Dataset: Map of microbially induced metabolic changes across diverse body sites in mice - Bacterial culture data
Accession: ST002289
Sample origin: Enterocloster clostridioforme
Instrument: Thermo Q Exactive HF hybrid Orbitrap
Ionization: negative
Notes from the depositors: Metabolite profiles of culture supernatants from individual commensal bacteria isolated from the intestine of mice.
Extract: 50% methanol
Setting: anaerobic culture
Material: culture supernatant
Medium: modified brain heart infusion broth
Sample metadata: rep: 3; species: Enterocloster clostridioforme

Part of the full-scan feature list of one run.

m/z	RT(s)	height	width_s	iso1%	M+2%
523.250	460	8.0e4	7	23	-
184.072	460	2.6e4	7	-	-
182.042	460	1.7e4	5	-	-
586.285	460	1.6e4	5	38	-
470.223	460	1.3e4	9	30	-
584.234	460	1.0e4	5	33	-
318.155	460	9.8e3	4	-	-
343.197	460	9.6e3	5	-	-
591.237	460	9.5e3	7	42	-
257.077	461	6.5e4	5	11	-
113.007	461	5.7e4	9	-	-
332.920	461	3.9e4	16	6	-
114.055	461	2.4e4	6	-	-
350.170	461	1.2e4	5	-	-
536.882	461	1.0e4	14	-	-
112.993	461	9.7e3	5	-	-
187.108	462	6.4e4	5	-	-
302.171	462	3.3e4	5	14	-
401.238	462	2.6e4	4	24	-
629.328	462	1.6e4	5	26	-
621.215	462	1.5e4	12	-	-
378.176	462	1.1e4	3	-	-
586.333	462	1.0e4	5	26	-
588.895	462	1.0e4	14	-	-
94.990	462	9.4e3	5	-	-
255.095	462	9.4e3	4	-	-
427.254	462	9.1e3	17	-	-
226.130	463	4.9e4	5	-	-
357.213	463	4.4e4	5	18	-
657.322	463	3.8e4	14	-	-
344.181	463	2.2e4	5	18	-
387.223	463	1.4e4	8	27	-
112.978	463	1.3e4	8	-	-
112.993	463	1.2e4	5	-	-
274.118	463	1.1e4	3	-	-
112.963	464	4.8e4	6	-	-
415.197	464	2.2e4	6	19	-
447.223	464	2.0e4	8	27	-
371.228	464	1.8e4	12	22	-
618.257	464	1.5e4	8	31	-
224.064	464	1.1e4	4	-	-
215.066	465	7.3e4	5	6	-
156.077	465	6.9e4	5	-	-
284.160	465	6.8e4	6	16	-
359.132	465	1.6e4	5	-	-
283.053	465	9.7e3	5	-	-
492.169	465	9.5e3	5	-	-
221.092	466	7.3e4	4	9	-
470.187	466	4.7e4	5	17	-
328.186	466	3.3e4	5	12	-
193.072	466	2.4e4	5	-	-
244.129	466	1.6e4	5	-	-
336.154	466	1.3e4	4	-	-
112.977	466	1.1e4	20	-	-
289.079	466	1.0e4	4	-	-
231.134	466	6.5e4	5	10	-
243.061	466	5.8e4	5	8	-
309.132	466	4.6e4	4	11	33
228.098	466	3.8e4	4	12	-
588.195	466	3.7e4	4	24	-
363.187	466	3.4e4	5	13	-
358.171	466	3.1e4	5	15	-
243.145	466	2.9e4	5	-	-
401.067	466	2.3e4	4	-	-
237.098	466	1.9e4	5	-	-
113.008	466	1.9e4	4	-	-
332.138	466	1.8e4	5	-	-
523.213	466	1.6e4	6	21	-
482.296	466	1.2e4	4	-	-
470.260	466	1.2e4	5	-	-
160.841	466	1.2e4	4	-	-
112.962	467	2.4e4	6	-	-
123.911	467	1.5e4	8	-	-
658.326	467	1.3e4	12	24	-
345.105	467	1.2e4	4	-	-
363.177	468	9.0e4	5	15	-
258.144	468	7.2e4	5	9	-
112.963	468	6.0e4	16	-	-
409.182	468	4.1e4	4	20	-
121.913	468	4.1e4	29	-	-
272.160	468	3.9e4	5	-	-
474.208	468	3.3e4	3	23	-
380.181	468	1.3e4	4	-	-
511.286	468	1.3e4	5	-	-
615.312	469	2.4e4	6	-	-
511.215	469	2.3e4	5	25	-
431.249	469	1.4e4	3	-	-
495.187	470	5.9e4	5	22	-
357.213	470	3.2e4	4	-	-
215.103	470	2.1e4	8	-	-
123.911	470	1.5e4	8	-	-
304.129	470	1.4e4	4	-	-
563.174	470	1.1e4	5	-	-
219.080	471	3.9e4	4	-	-
383.228	471	2.7e4	14	-	-
384.173	471	2.3e4	4	-	-
358.124	471	1.8e4	5	-	-
323.082	471	1.3e4	4	-	-
314.134	472	1.8e4	6	-	-
260.103	472	1.4e4	4	-	-
540.229	472	1.3e4	4	20	-
503.197	472	1.0e4	8	-	-
279.097	473	3.5e4	4	12	-
226.801	474	4.4e4	35	-	-
336.155	474	2.0e4	5	16	-
285.105	474	1.5e4	3	-	-
415.218	474	1.3e4	6	24	-
342.165	474	1.1e4	4	-	-
478.178	475	8.1e4	3	19	8
316.132	475	2.5e4	5	-	-
113.007	475	2.3e4	7	-	-
531.258	475	1.9e4	3	-	-
432.172	475	1.5e4	3	-	-
315.166	475	1.4e4	4	-	-
373.207	475	1.3e4	6	-	-
468.149	475	1.2e4	3	-	-
682.375	475	9.1e3	3	-	-
643.310	475	6.9e4	4	31	5
84.990	475	3.9e4	27	-	-
152.995	475	3.3e4	4	-	-
292.129	475	2.6e4	5	-	-
356.181	475	2.1e4	5	-	-
486.255	475	1.6e4	3	-	-
387.223	475	1.3e4	5	-	-
439.218	475	1.2e4	7	28	-
665.292	475	1.0e4	5	-	-
417.233	475	9.2e3	4	-	-
112.963	476	3.3e4	5	-	-
324.080	476	3.1e4	5	-	-
316.113	476	2.6e4	4	14	-
98.906	476	2.0e4	24	-	-
273.087	476	1.6e4	5	22	-
327.129	476	1.4e4	4	-	-
480.280	476	1.1e4	6	-	-
293.113	477	7.3e4	4	12	-
512.270	477	3.6e4	5	26	-
251.102	477	3.1e4	3	-	-
343.197	477	3.1e4	4	14	-
421.207	477	1.8e4	3	-	-
348.155	477	1.4e4	4	-	-
349.171	477	1.2e4	6	-	-
469.284	477	1.1e4	7	-	-
444.244	477	1.1e4	4	-	-
270.145	478	5.7e4	5	12	-
112.963	478	3.2e4	14	-	-
346.142	478	2.9e4	4	-	-
644.338	478	2.2e4	4	28	-
326.132	478	1.5e4	4	-	-
370.158	478	1.2e4	4	-	-
190.887	478	9.1e3	77	-	-
134.865	479	6.4e4	15	-	-
260.103	479	2.6e4	3	-	-
576.232	479	1.6e4	3	-	-
136.861	479	1.2e4	14	-	-
242.077	479	7.5e4	5	9	-
331.103	479	5.8e4	5	-	-
314.171	479	5.5e4	3	17	-
206.102	479	4.7e4	6	7	-
544.242	479	4.1e4	3	24	17
378.176	479	4.1e4	4	22	-
136.862	479	4.1e4	15	-	-
468.280	479	4.0e4	8	-	-
320.127	479	2.7e4	3	-	-
212.114	479	2.3e4	3	-	-
146.082	479	1.5e4	6	-	-
303.166	479	1.4e4	6	-	-
313.100	479	1.2e4	3	-	-
696.391	479	9.3e3	11	37	-
173.092	480	8.9e4	3	-	-
602.280	480	8.1e4	9	32	5
687.417	480	7.2e4	8	34	7
626.313	480	6.6e4	3	-	-
344.181	480	4.1e4	7	17	-
400.168	480	2.3e4	3	-	-
322.139	480	1.8e4	7	-	-
408.080	480	1.5e4	17	-	-
313.114	480	1.4e4	3	-	-
672.333	480	1.1e4	15	37	-
624.262	480	1.1e4	7	-	-
431.249	480	9.9e3	7	-	-
672.234	481	2.5e4	4	-	-
349.097	481	1.2e4	4	-	-
364.149	481	1.0e4	7	-	-
230.063	482	4.1e4	4	-	-
284.160	482	2.9e4	4	-	-
254.025	482	2.8e4	4	-	-
413.239	482	2.1e4	10	17	-
386.119	482	1.8e4	2	-	-
355.197	482	1.6e4	4	-	-
225.048	482	1.3e4	4	-	-
363.176	482	1.1e4	6	-	-
249.090	482	1.0e4	5	-	-
617.295	482	9.1e3	3	-	-
430.154	482	8.2e4	4	18	-
385.207	482	6.9e4	7	18	-
431.138	482	6.0e4	4	16	-
630.296	482	5.4e4	2	12	-
357.213	482	4.7e4	3	-	-
229.079	482	3.2e4	4	-	-
290.113	482	2.7e4	3	-	-
158.043	482	2.0e4	4	-	-
631.300	482	1.8e4	2	-	-
233.969	482	1.7e4	4	-	-
528.152	482	1.6e4	3	-	-
72.009	482	1.6e4	3	-	-
202.011	482	1.5e4	4	-	-
331.139	482	1.5e4	3	-	-
342.140	482	1.5e4	4	-	-
248.904	482	1.4e4	5	-	-
356.142	482	1.3e4	4	-	-
256.140	482	1.3e4	3	-	-
469.019	482	1.2e4	3	-	-
119.047	482	1.1e4	3	-	-
353.145	482	1.0e4	5	-	-
261.924	482	1.0e4	3	-	-
357.140	482	9.9e3	3	-	-
217.975	482	9.9e3	4	-	-
377.084	483	8.8e4	4	13	33
223.083	483	8.4e4	4	9	-
327.116	483	6.0e4	5	14	-
397.218	483	5.5e4	3	-	-
156.027	483	3.9e4	4	-	-
193.072	483	3.7e4	4	8	-
315.166	483	3.3e4	4	-	-
400.090	483	2.7e4	4	-	-
523.087	483	2.5e4	4	-	-
471.073	483	2.2e4	4	-	-
290.087	483	2.1e4	10	14	-
484.275	483	1.7e4	11	35	-
522.291	483	1.2e4	5	-	-
119.975	483	1.0e4	10	-	-
404.102	483	9.6e3	3	-	-
718.373	484	3.2e4	4	43	-
341.181	484	2.1e4	14	-	-
286.077	484	1.5e4	24	-	-
476.150	484	9.7e3	4	-	-
102.956	484	7.6e4	4	-	-
180.899	484	7.3e4	3	-	-
472.239	484	7.2e4	3	-	-
548.245	484	4.4e4	3	-	-
403.197	484	2.6e4	2	-	-
104.953	484	2.6e4	4	-	-
508.236	484	2.2e4	4	-	-
265.093	484	2.0e4	4	-	-
427.218	484	1.6e4	5	22	-
617.274	484	1.5e4	6	24	-
393.186	484	1.2e4	7	-	-
553.259	484	1.1e4	4	-	-
92.928	484	9.8e3	2	-	-
352.148	484	9.7e3	8	-	-
350.135	484	9.4e3	5	-	-
102.948	485	6.0e4	3	-	-
258.914	485	2.8e4	4	-	-
360.176	485	2.5e4	4	-	-
299.918	485	1.9e4	15	-	-
526.286	485	1.2e4	3	-	-
316.150	486	7.9e4	4	14	-
250.093	486	7.4e4	6	9	-
134.865	486	7.3e4	4	-	-
203.103	486	5.8e4	3	-	-
157.872	486	4.8e4	4	-	-
136.862	486	4.6e4	4	-	-
136.861	486	1.5e4	4	-	-
253.079	486	1.4e4	2	-	-
208.082	486	1.1e4	7	-	-
237.087	487	7.7e4	4	-	-
301.150	487	3.6e4	4	16	-
454.265	487	3.3e4	5	25	-
439.218	487	3.2e4	4	20	-
386.153	487	3.1e4	3	-	-
241.079	487	2.3e4	2	-	-
349.160	487	2.2e4	12	14	-
113.007	487	2.2e4	26	-	-
473.223	487	1.9e4	4	-	-
356.142	487	1.8e4	4	-	-
417.233	487	1.8e4	4	-	-
320.127	487	1.8e4	4	-	-
688.326	487	1.7e4	3	-	-
459.244	487	1.5e4	3	-	-
142.981	487	1.2e4	22	-	-
327.166	487	1.2e4	3	-	-
310.113	487	1.1e4	5	-	-
235.075	488	3.5e4	3	-	-
574.253	488	1.6e4	4	-	-
605.289	488	1.5e4	2	-	-
344.108	488	1.2e4	5	-	-
458.260	488	1.1e4	4	-	-
293.113	488	5.6e4	3	15	-
198.049	488	5.3e4	2	-	-
174.076	488	5.0e4	3	-	-
277.085	488	3.1e4	2	-	-
112.963	488	2.1e4	14	-	-
364.161	488	1.3e4	3	-	-
360.187	489	4.8e4	3	-	-
435.198	489	4.6e4	3	22	-
406.192	489	3.2e4	3	-	-
242.125	489	2.5e4	4	-	-
326.132	489	2.4e4	5	-	-
275.069	489	2.1e4	3	-	-
295.092	489	1.9e4	2	-	-
403.164	489	1.8e4	4	-	-
704.357	489	1.8e4	3	-	-
526.213	489	1.6e4	3	-	-
475.221	489	1.1e4	4	-	-
145.941	489	1.1e4	27	-	-
386.203	489	1.1e4	5	-	-
438.234	489	9.3e3	3	-	-
346.160	490	6.7e4	3	15	-
309.108	490	4.6e4	5	-	-
373.171	490	3.6e4	3	-	-
146.923	490	3.5e4	69	-	-
312.116	490	1.7e4	5	-	-
342.127	490	1.4e4	3	-	-
640.328	491	8.2e4	3	26	-
306.093	491	5.6e4	32	-	-
348.122	491	3.1e4	5	-	-
360.176	491	2.2e4	8	-	-
383.203	491	1.8e4	3	-	-
343.197	491	1.7e4	2	-	-
477.281	491	1.5e4	4	-	-
385.135	491	1.3e4	3	-	-
300.191	491	9.6e3	5	-	-
352.150	491	9.4e3	3	-	-
316.150	491	8.9e4	3	11	-
216.048	491	5.0e4	3	-	-
575.336	491	2.6e4	3	-	-
421.181	491	2.6e4	5	-	-
144.027	491	2.1e4	2	-	-
313.139	491	1.6e4	2	-	-
240.009	491	1.4e4	3	-	-
349.150	491	1.1e4	3	-	-
457.228	491	1.1e4	8	-	-
338.134	491	1.0e4	5	-	-
267.097	491	9.6e3	4	-	-
187.996	491	9.4e3	3	-	-
114.019	492	6.4e4	4	-	-
258.069	492	4.6e4	3	-	-
187.071	492	2.9e4	3	-	-
470.260	492	1.5e4	4	-	-
95.025	492	1.2e4	4	-	-
403.218	492	1.2e4	6	-	-
366.213	492	1.1e4	3	-	-
398.202	492	9.3e3	5	-	-
355.197	493	8.4e4	3	15	-
256.129	493	7.7e4	3	-	-
560.237	493	7.4e4	4	20	-
230.113	493	4.3e4	3	-	-
375.187	493	3.8e4	5	19	-
213.048	493	3.4e4	3	-	-
359.192	493	1.8e4	4	-	-
343.124	493	1.8e4	2	-	-
374.155	493	1.7e4	5	-	-
273.108	493	1.5e4	3	-	-
372.137	493	1.4e4	4	-	-
445.228	493	1.3e4	3	-	-
544.260	493	1.2e4	3	-	-
127.051	493	1.1e4	3	-	-
203.103	494	3.9e4	5	-	-
379.170	494	3.0e4	5	17	-
494.221	494	2.2e4	4	-	-
182.056	494	1.8e4	3	-	-
306.111	494	1.3e4	4	-	-
401.202	494	9.2e3	15	-	-
134.864	494	6.8e4	6	-	-
412.218	494	6.2e4	5	19	-
704.305	494	4.7e4	4	34	-
594.250	494	4.6e4	3	25	-
134.865	494	4.3e4	6	-	-
302.134	494	3.7e4	4	-	-
136.862	494	3.0e4	6	-	-
181.071	494	2.8e4	8	-	-
435.186	494	2.6e4	5	23	-
296.064	494	2.1e4	15	-	-
389.202	494	1.7e4	4	-	-
337.150	494	1.6e4	4	-	-
217.118	494	1.6e4	3	-	-
687.417	494	1.3e4	4	-	-
277.121	494	1.2e4	4	-	-
321.129	494	1.1e4	4	-	-
356.142	494	1.0e4	3	-	-
498.255	495	2.4e4	4	-	-
116.920	495	2.3e4	4	-	-
642.320	495	1.9e4	4	35	-
415.218	495	1.5e4	3	-	-
224.076	495	1.5e4	5	-	-
419.213	495	1.3e4	5	-	-
178.071	495	1.1e4	9	-	-
456.208	495	1.0e4	3	-	-
388.171	496	4.0e4	3	-	-
740.321	496	1.9e4	4	30	-
502.773	496	1.5e4	3	-	-
372.187	496	1.4e4	4	-	-
128.877	497	8.9e4	5	-	-
323.027	497	6.2e4	4	-	-
136.909	497	5.8e4	4	-	-
477.281	497	4.0e4	4	20	-
158.846	497	3.8e4	5	-	-
182.896	497	3.4e4	4	-	-
171.077	497	2.9e4	4	-	-
104.953	497	2.9e4	3	-	-
